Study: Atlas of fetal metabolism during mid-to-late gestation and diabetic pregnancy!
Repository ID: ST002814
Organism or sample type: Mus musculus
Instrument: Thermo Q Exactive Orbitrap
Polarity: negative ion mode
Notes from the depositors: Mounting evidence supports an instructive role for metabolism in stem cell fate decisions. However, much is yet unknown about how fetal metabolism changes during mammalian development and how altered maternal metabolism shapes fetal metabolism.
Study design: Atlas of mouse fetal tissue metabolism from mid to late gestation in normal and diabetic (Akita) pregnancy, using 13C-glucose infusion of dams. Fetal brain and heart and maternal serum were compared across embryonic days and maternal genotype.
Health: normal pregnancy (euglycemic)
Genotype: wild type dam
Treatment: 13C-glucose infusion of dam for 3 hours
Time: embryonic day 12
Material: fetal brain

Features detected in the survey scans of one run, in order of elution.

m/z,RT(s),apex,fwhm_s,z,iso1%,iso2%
326.9818,325,2.4e4,25,-,-,-
432.1044,325,2.3e4,26,-,-,-
275.0006,325,1.4e4,19,-,-,-
392.1652,325,1.3e4,22,-,-,-
110.0342,325,1.3e4,19,-,-,-
443.1045,328,2.0e5,22,1,16,-
146.0803,328,2.0e5,32,-,-,-
116.0558,328,3.9e4,26,-,-,-
191.0876,328,3.8e4,32,-,-,-
127.0746,328,3.6e4,38,-,-,-
430.1177,328,3.0e4,19,-,-,-
116.0736,328,2.6e4,16,-,-,-
129.0564,328,2.0e4,32,-,-,-
143.9137,328,1.8e4,38,-,-,-
169.0852,328,1.6e4,76,-,-,-
252.9926,328,1.2e4,22,-,-,-
187.0957,332,1.9e5,29,1,11,-
376.1161,332,1.7e5,29,1,16,-
152.9939,332,1.5e5,26,-,-,-
238.0916,332,9.9e4,32,-,-,-
116.9267,332,9.8e4,32,-,-,-
194.9040,332,8.5e4,26,-,-,-
364.9827,332,4.9e4,41,-,-,-
129.0331,332,4.4e4,23,-,-,-
433.1911,332,2.6e4,29,-,-,-
279.0970,332,2.4e4,29,-,-,-
450.9455,332,2.3e4,25,-,-,-
116.1032,332,2.1e4,19,-,-,-
121.9995,332,1.7e4,16,-,-,-
127.0382,332,1.6e4,85,-,-,-
155.0695,332,1.2e4,76,-,-,-
191.0480,335,8.1e4,32,-,-,-
435.0865,335,7.9e4,22,1,20,-
182.9372,335,7.5e4,45,-,-,-
433.1201,335,6.3e4,23,-,-,-
153.0287,335,3.6e4,26,-,-,-
152.0335,335,2.2e4,127,-,-,-
152.5328,335,2.1e4,35,-,-,-
301.0871,335,2.0e4,19,-,-,-
191.0550,335,1.9e4,29,-,-,-
